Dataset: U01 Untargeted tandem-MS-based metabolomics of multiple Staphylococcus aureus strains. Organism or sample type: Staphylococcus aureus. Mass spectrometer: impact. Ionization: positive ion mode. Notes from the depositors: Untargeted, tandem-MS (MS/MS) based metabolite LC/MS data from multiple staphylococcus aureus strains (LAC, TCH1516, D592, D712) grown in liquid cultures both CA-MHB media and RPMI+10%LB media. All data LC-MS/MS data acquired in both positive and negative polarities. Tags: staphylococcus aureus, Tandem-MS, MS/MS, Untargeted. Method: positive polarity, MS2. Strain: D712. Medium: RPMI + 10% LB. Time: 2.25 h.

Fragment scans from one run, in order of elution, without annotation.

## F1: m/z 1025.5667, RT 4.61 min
# m/z	RelativeIntensity %
827.429	100.0
1025.566	73.2
781.459	43.9
828.432	43.7
583.323	31.1
782.462	18.3
829.434	12.1
455.263	11.0
584.325	10.8
342.180	9.8
653.402	8.5
373.169	5.3
245.112	4.9
783.465	4.5
682.392	4.0
355.160	3.9
555.329	3.8
486.266	3.2
472.292	3.1
654.404	3.0

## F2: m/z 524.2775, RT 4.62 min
# m/z	RelativeIntensity %
245.112	100.0
425.209	95.2
171.149	79.6
342.182	40.7
376.679	39.0
425.709	37.1
217.132	34.8
455.265	30.2
508.240	24.7
199.142	21.4
195.113	18.6
358.214	15.6
246.117	14.8
343.184	14.7
120.081	14.2
426.210	13.7
486.271	12.7
472.293	12.2
377.182	11.7
427.266	11.4
209.091	10.0
480.259	9.6
355.159	8.5
233.165	7.8
456.266	7.6
428.273	7.5
509.245	7.5
449.252	7.4

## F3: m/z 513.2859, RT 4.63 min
# m/z	RelativeIntensity %
245.113	100.0
342.179	45.2
455.262	36.1
217.131	34.9
171.147	26.9
120.079	26.2
427.267	19.4
472.289	17.5
195.110	16.3
358.210	13.3
246.117	12.6
456.265	10.4
343.182	8.9
486.269	8.7
199.142	8.1
167.116	8.0
126.052	7.9
209.090	7.8
181.095	6.0
227.101	6.0
233.163	5.8
355.160	5.7
218.135	5.5
428.272	5.2
375.238	5.2
473.291	5.0
148.059	4.4
261.155	4.0

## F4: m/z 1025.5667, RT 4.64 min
# m/z	RelativeIntensity %
827.432	100.0
1025.563	62.4
781.462	44.6
828.435	43.0
583.324	30.5
782.465	18.2
455.266	10.8
584.328	10.3
829.438	10.1
342.181	7.8
653.402	7.7
373.171	5.8
245.113	5.4
682.394	4.5
783.466	4.5
355.161	3.7
654.406	3.5
456.267	3.3
555.332	3.2
486.269	3.1

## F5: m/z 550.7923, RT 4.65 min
# m/z	RelativeIntensity %
230.112	100.0
337.222	43.0
183.148	28.1
155.080	28.0
365.220	25.7
217.134	23.1
136.074	22.5
213.087	20.2
235.143	18.7
245.128	17.6
252.134	17.4
263.138	12.1
240.167	10.5
231.116	9.6
399.202	8.8
338.227	8.2
133.059	6.2
366.220	4.5
218.136	4.4
360.192	4.3
246.129	4.0
184.153	3.6
268.164	3.4
224.139	3.4
261.124	3.4
302.153	3.3
120.078	3.2
137.077	3.1

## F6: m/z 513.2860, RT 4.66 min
# m/z	RelativeIntensity %
245.114	100.0
342.182	38.0
455.265	36.6
217.132	32.3
120.079	27.5
171.149	27.2
427.270	19.5
472.291	19.0
195.111	16.6
358.211	15.5
246.117	11.7
456.267	10.3
343.183	9.8
209.091	8.2
486.271	7.6
126.055	7.0
375.239	6.9
167.116	6.8
148.060	6.2
233.164	6.0
181.096	5.9
199.143	5.9
227.103	5.9
355.160	5.4
218.137	5.2
473.292	5.0
214.137	4.9
428.273	4.9

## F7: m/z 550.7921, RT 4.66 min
# m/z	RelativeIntensity %
230.112	100.0
337.221	42.7
155.080	26.6
183.147	26.2
136.075	24.6
365.216	23.6
213.086	22.8
217.132	22.5
235.143	19.3
252.133	17.4
245.128	14.4
263.139	11.3
231.114	11.1
240.170	9.6
399.203	9.3
338.227	6.8
133.059	6.6
366.222	4.6
360.190	4.5
342.181	3.7
184.150	3.4
246.128	3.4
137.078	3.4
484.288	3.3

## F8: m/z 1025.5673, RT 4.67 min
# m/z	RelativeIntensity %
827.430	100.0
1025.567	59.7
781.460	40.8
828.434	39.2
583.324	33.7
782.465	19.7
455.264	11.5
829.438	11.1
342.182	10.6
584.328	9.8
653.402	7.6
373.172	6.3
355.161	4.8
245.113	4.4
486.267	3.8
654.406	3.8
783.463	3.8
555.333	3.6
682.395	3.5

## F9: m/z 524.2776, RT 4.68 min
# m/z	RelativeIntensity %
245.114	100.0
229.155	91.4
171.148	56.9
425.212	49.3
455.265	35.4
425.709	33.0
342.179	25.9
217.133	23.4
508.242	23.3
120.077	19.7
426.214	18.6
376.680	17.9
393.225	16.5
472.288	16.3
167.116	15.4
449.246	13.8
377.181	13.5
480.253	13.4
427.274	11.7
246.118	11.5
155.082	11.2
218.139	11.0
240.159	10.7
426.716	10.7
456.266	10.7
230.159	10.3
356.145	10.3
120.060	10.2

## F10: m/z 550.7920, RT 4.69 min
# m/z	RelativeIntensity %
230.112	100.0
337.222	45.8
155.080	31.1
217.132	26.2
183.148	26.0
136.074	25.0
365.217	21.5
213.086	19.7
235.144	18.0
245.127	17.0
252.133	15.7
231.115	9.7
263.138	9.7
240.170	9.5
399.205	9.1
338.226	9.0
133.059	6.7
366.220	5.6
233.128	5.2
184.151	5.0
261.122	4.2
120.078	4.0
236.147	3.3
137.077	3.2
218.137	3.1

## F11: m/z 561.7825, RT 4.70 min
# m/z	RelativeIntensity %
230.111	100.0
136.074	78.4
217.132	70.7
235.142	50.8
337.218	43.4
155.079	25.7
365.216	24.2
213.085	22.2
245.128	18.5
252.136	15.6
263.137	15.1
183.145	14.4
360.185	13.6
399.201	12.6
231.115	12.0
527.306	11.0
338.230	9.8
133.059	9.8
430.710	9.4
528.293	9.2
214.087	7.9
502.261	7.6
512.298	7.3
218.137	7.3
246.124	7.0
366.224	6.9
261.120	6.7
431.208	6.5

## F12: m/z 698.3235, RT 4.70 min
# m/z	RelativeIntensity %
229.154	100.0
217.081	48.3
212.103	20.0
440.249	13.9
189.087	12.7
534.224	12.5
288.117	12.1
230.157	11.7
554.764	9.7
309.148	9.1
462.229	8.7
167.082	6.9
647.302	6.0
365.183	5.9
535.226	5.9
185.093	5.4
171.077	5.1
555.270	4.9
575.318	4.9
441.249	4.7
590.285	4.4
211.145	3.7
218.083	3.4
343.192	3.4
332.163	3.2

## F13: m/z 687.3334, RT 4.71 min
# m/z	RelativeIntensity %
229.153	100.0
217.080	29.6
534.219	22.4
212.101	18.5
440.248	15.5
230.156	13.8
167.081	13.8
309.145	10.1
288.118	8.7
189.086	8.3
185.091	6.8
647.304	6.6
535.221	6.6
516.209	6.5
184.105	6.2
314.147	5.3
441.251	4.6
183.148	4.1
195.077	4.1
171.075	4.0
605.256	3.9
332.158	3.9
419.193	3.9
235.109	3.8
343.197	3.4
120.079	3.1

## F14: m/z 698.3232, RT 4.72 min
# m/z	RelativeIntensity %
229.153	100.0
217.081	37.8
212.101	20.9
189.085	16.1
440.249	13.3
230.158	12.1
534.218	12.0
167.079	10.4
309.145	8.2
288.121	7.7
183.148	7.5
185.089	7.4
171.074	6.6
218.083	6.6
555.269	6.2
554.762	5.7
590.289	5.7
462.225	5.7
195.074	5.1
647.308	4.8
343.191	4.4
535.216	4.2
330.132	3.9
141.100	3.9
314.148	3.8
454.202	3.8
256.123	3.7
441.252	3.6

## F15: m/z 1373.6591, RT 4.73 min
# m/z	RelativeIntensity %
1373.656	100.0
934.417	75.8
440.249	75.3
935.415	43.2
229.153	32.1
441.252	21.3
534.220	20.2
916.404	16.1
1145.514	14.3
821.333	13.5
553.339	12.7
647.306	12.4
212.104	11.4
917.415	10.7
1146.532	7.3
1087.543	6.6
936.428	6.6
343.198	6.0
1356.631	5.9
803.307	5.7
906.414	5.7
516.213	5.5
629.293	5.3
619.284	5.3
822.337	5.2
755.393	5.2
1086.541	4.9
419.196	4.7

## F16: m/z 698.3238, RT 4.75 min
# m/z	RelativeIntensity %
229.154	100.0
217.081	30.8
212.100	23.1
288.122	17.7
230.154	16.2
189.085	14.1
440.251	10.9
171.078	10.2
534.227	10.1
244.130	9.8
218.084	9.4
695.350	9.1
215.133	9.0
309.143	8.4
229.120	7.6
516.217	7.5
554.769	6.9
335.163	6.3
213.100	6.2
264.130	5.9
576.321	5.8
376.151	5.7
690.354	5.6
662.200	5.5
183.149	5.3
136.073	5.3
223.068	5.2
343.201	5.1

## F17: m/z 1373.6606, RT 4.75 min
# m/z	RelativeIntensity %
934.411	100.0
1373.662	94.4
440.251	80.1
935.420	42.3
229.153	35.3
916.403	22.2
821.336	20.3
906.426	19.2
441.249	18.2
1145.535	17.5
534.213	14.3
936.424	14.0
822.338	13.1
212.105	12.3
1086.529	11.4
755.412	11.3
706.305	11.0
553.335	9.5
668.362	9.0
624.245	8.2
1157.595	8.2
718.340	7.6
619.306	7.3
917.388	7.3
803.325	7.3
230.147	7.1
213.102	7.0
167.075	7.0

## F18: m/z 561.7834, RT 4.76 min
# m/z	RelativeIntensity %
230.114	100.0
263.137	71.2
136.074	68.8
155.079	59.4
235.143	58.3
217.130	44.3
337.222	42.5
365.216	32.3
430.716	28.8
183.145	28.0
245.127	26.9
213.083	18.7
399.196	18.4
527.307	17.6
167.085	17.5
127.090	17.1
252.133	15.9
236.142	15.6
502.272	12.5
360.190	12.0
212.149	11.8
195.112	11.6
181.062	11.3
120.073	11.0
264.141	11.0
86.090	10.6
141.098	10.4
440.234	10.3

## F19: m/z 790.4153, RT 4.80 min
# m/z	RelativeIntensity %
790.417	100.0
383.228	88.6
229.154	47.1
286.174	27.6
384.230	22.8
261.121	20.0
233.126	14.7
408.189	12.1
530.300	10.3
627.344	7.9
230.157	7.3
245.125	7.3
136.073	6.8
120.081	6.7
155.080	6.7
562.269	6.5
385.234	6.3
505.252	5.4
217.134	5.4
337.223	5.2
390.185	4.5
365.216	3.9
287.175	3.8
399.205	3.7
246.128	3.5
234.127	3.2
477.248	3.1
302.147	3.0

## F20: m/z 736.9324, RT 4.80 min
# m/z	RelativeIntensity %
213.121	100.0
245.128	17.7
214.127	17.2
229.153	13.6
217.128	12.1
638.351	9.4
360.185	8.5
326.209	7.6
312.191	7.2
639.340	6.8
395.274	6.6
440.239	6.5
200.140	6.3
391.233	6.1
537.310	5.8
215.139	5.5
230.118	5.5
308.194	5.1
409.243	5.1
622.029	4.7
441.249	4.6
169.126	4.5
246.135	4.3
197.134	4.2
472.247	4.2
641.212	4.2
183.144	4.0
297.176	3.9

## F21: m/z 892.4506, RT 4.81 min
# m/z	RelativeIntensity %
428.211	100.0
643.331	31.1
429.218	30.8
331.163	27.3
326.203	24.1
684.342	16.8
226.114	15.9
245.124	15.2
889.452	13.1
383.222	12.7
575.292	12.3
227.100	11.0
230.114	10.5
673.323	10.4
181.092	9.9
216.100	9.8
430.213	9.6
686.340	9.1
274.089	8.6
120.076	8.5
337.224	8.3
323.166	8.2
526.283	8.0
644.322	7.8
475.215	7.7
744.425	7.6
397.204	7.5
427.278	7.4

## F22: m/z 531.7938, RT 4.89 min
# m/z	RelativeIntensity %
215.138	100.0
183.114	28.0
308.196	17.7
244.130	16.4
195.108	15.9
369.217	14.9
183.147	14.4
216.149	13.3
408.256	12.8
167.119	12.3
409.241	12.2
84.045	11.9
155.081	11.1
313.198	10.4
131.086	10.4
313.153	10.1
229.151	10.0
269.160	9.3
187.111	9.1
167.078	9.0
527.327	8.9
315.180	8.2
520.300	8.0
391.229	7.9
292.131	7.8
213.078	7.6
343.147	7.6
197.128	7.4

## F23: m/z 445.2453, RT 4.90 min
# m/z	RelativeIntensity %
136.075	100.0
229.155	74.0
217.132	58.2
245.128	39.3
383.227	28.7
235.140	23.2
155.081	21.7
399.198	19.6
286.177	17.3
302.154	14.0
127.087	12.8
218.135	10.9
119.047	10.6
137.080	9.3
263.139	9.2
337.220	8.7
86.097	8.1
384.232	7.9
120.084	7.3
183.155	6.8
230.154	6.5
236.144	6.3
246.129	5.9
371.211	5.7
252.132	5.4
233.127	5.3
116.066	5.2
211.137	4.4

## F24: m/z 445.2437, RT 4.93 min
# m/z	RelativeIntensity %
136.075	100.0
229.153	81.9
217.133	64.4
245.127	43.8
155.079	43.5
235.142	28.8
286.178	28.5
399.200	20.8
127.086	19.5
383.228	19.4
263.143	13.4
183.148	12.3
120.079	12.0
137.077	11.3
218.139	9.0
302.148	8.7
230.156	7.3
246.128	7.2
261.122	5.8
400.205	5.3
119.045	5.0
156.082	4.9
236.148	4.6
337.224	4.6
269.152	4.3
384.224	4.0
233.131	3.9
342.180	3.8

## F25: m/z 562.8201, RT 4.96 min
# m/z	RelativeIntensity %
455.264	100.0
344.181	88.5
342.180	85.7
227.101	81.6
199.106	76.3
245.126	72.6
171.148	64.3
472.291	58.8
217.132	48.2
229.117	40.1
120.079	36.9
427.271	36.9
555.327	35.0
456.266	28.6
199.143	27.7
358.211	26.0
326.170	23.7
195.110	23.4
486.270	22.0
343.183	18.1
473.296	16.0
345.185	15.7
247.128	14.8
292.166	14.6
209.090	14.2
200.108	13.1
183.110	13.0
233.164	12.2

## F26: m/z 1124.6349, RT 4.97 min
# m/z	RelativeIntensity %
1124.634	100.0
926.498	98.7
781.460	53.7
927.502	49.7
583.324	36.5
782.462	24.3
928.505	12.7
584.327	11.5
455.265	11.1
472.238	10.1
344.181	9.3
653.402	8.7
342.180	8.5
783.468	5.7
454.228	5.3
682.393	5.1
654.401	4.0
585.327	4.0
472.291	3.8
555.331	3.8
456.266	3.0

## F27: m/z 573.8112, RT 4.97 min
# m/z	RelativeIntensity %
474.743	100.0
171.148	79.5
344.181	58.2
475.244	55.2
342.180	44.6
227.101	41.3
455.263	40.9
199.106	40.7
245.126	39.6
217.131	33.1
426.215	32.9
472.289	29.0
199.142	26.5
475.745	26.4
427.269	22.9
555.327	18.6
229.118	18.2
358.210	16.8
486.270	15.1
120.079	14.9
456.263	13.5
345.184	13.3
426.718	12.1
326.170	10.5
195.111	10.3
292.164	10.1
343.185	9.4
167.116	9.2

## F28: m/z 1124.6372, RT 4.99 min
# m/z	RelativeIntensity %
1124.634	100.0
926.498	98.3
781.460	52.4
927.502	51.1
583.324	38.9
782.463	21.4
928.504	15.0
584.327	13.1
455.264	11.5
472.239	10.9
344.180	10.1
342.180	9.2
653.401	8.4
783.468	5.4
682.393	4.8
827.428	4.7
585.328	4.2
454.226	4.1
472.290	3.9
654.405	3.6
555.333	3.3
456.267	3.3
486.269	3.0

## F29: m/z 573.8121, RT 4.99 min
# m/z	RelativeIntensity %
474.740	100.0
171.148	65.2
227.101	41.3
475.244	39.2
455.264	36.2
344.179	33.6
199.107	30.6
426.217	29.4
199.144	28.6
342.180	28.1
245.128	27.2
217.133	27.0
472.291	24.5
120.078	20.8
475.741	20.6
229.117	19.4
427.268	17.8
426.717	16.0
195.114	12.9
555.326	12.2
358.212	12.0
456.265	12.0
486.271	11.6
425.206	10.5
326.170	10.3
167.116	9.7
292.167	7.7
247.132	7.3

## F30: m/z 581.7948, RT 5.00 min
# m/z	RelativeIntensity %
581.792	100.0
532.263	93.8
532.758	60.9
482.729	38.7
171.150	37.7
433.192	27.8
509.261	26.8
433.694	23.2
396.713	22.8
424.190	22.5
199.141	19.9
533.268	19.4
580.277	18.8
459.235	17.5
483.227	17.3
467.739	16.4
410.209	15.8
523.731	14.9
523.759	14.6
332.173	14.1
411.703	14.0
425.188	13.7
578.250	13.7
347.670	13.6
397.165	13.3
509.761	12.5
425.671	11.7
346.178	11.0
